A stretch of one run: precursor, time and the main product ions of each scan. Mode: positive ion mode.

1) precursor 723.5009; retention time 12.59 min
120.967 37
157.102 35
157.122 32
186.125 34
233.175 43
371.240 38
603.533 86
623.499 85
624.506 36
625.514 62
626.518 38
720.480 43
720.735 67
720.993 62
721.232 62
721.484 100
721.885 60
721.977 30

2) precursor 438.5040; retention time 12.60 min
186.224 1
214.251 1
438.504 100

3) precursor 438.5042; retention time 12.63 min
436.481 2
438.503 100

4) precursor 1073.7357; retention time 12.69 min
309.278 42
310.282 15
311.296 3
1071.256 3
1071.751 5
1073.735 100

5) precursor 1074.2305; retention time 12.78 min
309.279 25
310.282 5
311.282 2
1070.738 2
1071.249 2
1071.755 4
1072.248 5
1074.230 100

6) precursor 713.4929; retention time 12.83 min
117.091 11
157.105 11
186.126 8
371.239 11
573.488 9
603.411 9
643.530 40
644.530 15
709.987 15
710.080 16
710.225 10
710.483 16
711.447 18
713.496 100

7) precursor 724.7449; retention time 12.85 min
117.090 12
233.176 11
323.287 10
601.519 13
603.531 14
604.542 12
623.496 16
625.506 21
721.489 10
721.885 11
722.079 29
722.161 21
722.280 17
722.492 38
722.824 30
722.893 11
723.160 34
724.744 100

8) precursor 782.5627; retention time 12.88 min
108.086 7
117.091 8
146.980 70
184.074 100
244.169 7
309.273 8
389.245 7
525.349 6
577.512 14
578.532 11
599.504 23
600.510 19
723.496 50
724.499 21
779.772 6
780.545 16
780.870 14
782.562 86

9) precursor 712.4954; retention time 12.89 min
380.248 18
389.245 14
643.532 40
644.507 13
645.530 14
696.111 13
709.480 50
709.742 31
709.985 47
710.226 24
710.502 13
710.741 17
712.493 100

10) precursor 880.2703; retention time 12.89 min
99.081 4
117.092 5
157.103 4
186.123 5
247.832 4
281.172 12
282.182 4
389.249 4
438.790 5
467.308 6
525.352 5
601.447 4
603.534 8
877.591 4
878.121 4
878.269 13
878.603 14
880.273 100

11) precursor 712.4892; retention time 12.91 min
99.081 10
117.090 16
175.132 10
309.277 9
389.260 12
458.310 9
619.477 10
643.521 11
644.529 8
709.481 30
709.726 16
709.986 25
710.227 11
712.492 100

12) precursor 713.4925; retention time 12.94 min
157.122 5
371.250 5
380.244 5
389.252 5
461.209 7
573.492 10
597.490 9
612.920 5
619.472 6
709.732 5
709.982 9
710.233 10
710.492 9
710.983 5
711.453 7
711.820 5
711.986 6
713.490 100

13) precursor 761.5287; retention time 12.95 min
101.059 1
164.010 2
175.132 2
184.073 100
185.078 7
186.080 2
186.125 2
389.251 2
438.292 2
599.506 2
621.484 2
719.475 1
758.469 2
758.544 2
759.269 2
759.515 2
759.994 2
761.520 28

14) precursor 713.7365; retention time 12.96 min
157.103 6
175.131 7
215.144 5
342.224 8
371.237 6
380.249 6
389.253 6
461.199 6
563.376 8
597.492 14
619.474 7
709.975 7
710.231 6
710.475 5
711.238 6
711.446 8
712.161 57
713.735 100

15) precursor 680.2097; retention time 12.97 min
408.258 7
666.462 10
676.704 7
676.964 34
677.211 39
677.462 41
677.658 6
677.712 22
677.853 6
677.966 15
678.039 15
678.445 9
678.623 8
680.210 100

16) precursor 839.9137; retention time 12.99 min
81.032 3
115.073 4
117.092 4
157.118 4
175.133 4
186.123 6
203.052 3
309.276 9
534.001 4
782.563 3
836.583 3
837.466 3
837.567 3
837.927 3
838.076 5
838.234 7
839.911 100

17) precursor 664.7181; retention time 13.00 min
313.199 73
365.110 97
380.236 67
409.269 86
467.312 58
496.831 62
532.350 58
661.457 100

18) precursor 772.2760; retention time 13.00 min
101.060 11
117.090 22
157.125 13
184.071 14
186.123 10
195.003 9
233.175 10
309.280 16
365.103 15
389.256 9
447.290 11
505.321 12
768.535 19
769.027 9
769.498 10
769.533 15
770.775 12
772.273 100

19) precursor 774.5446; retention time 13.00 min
117.089 7
175.135 7
184.073 13
309.279 15
313.202 7
447.286 10
770.767 10
770.858 22
771.195 58
771.527 40
771.765 9
771.864 32
772.020 55
772.214 15
772.269 87
772.524 100
772.774 64
773.023 32

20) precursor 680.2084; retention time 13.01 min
467.317 5
524.349 5
582.380 5
612.413 7
665.957 6
666.198 6
666.461 5
676.249 7
676.964 17
677.213 26
677.465 41
677.723 11
677.848 10
677.961 7
678.049 12
678.224 8
678.452 6
680.215 100

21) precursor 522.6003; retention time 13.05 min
270.315 2
520.587 18
522.597 100

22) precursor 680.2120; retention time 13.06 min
365.111 8
437.782 6
438.296 6
553.371 7
554.877 7
665.962 7
666.206 8
676.958 16
677.211 29
677.457 28
677.710 13
677.849 9
677.967 8
678.048 6
678.246 11
678.446 10
678.622 7
680.212 100

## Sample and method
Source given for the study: food metagenome
Mass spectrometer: maXis
Preparation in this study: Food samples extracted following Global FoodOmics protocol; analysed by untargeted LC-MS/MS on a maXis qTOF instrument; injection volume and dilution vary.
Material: orange juice
Method: dilution 1x
Data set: GFOP - subsets - Qemistree
Tags: food, global foodomics
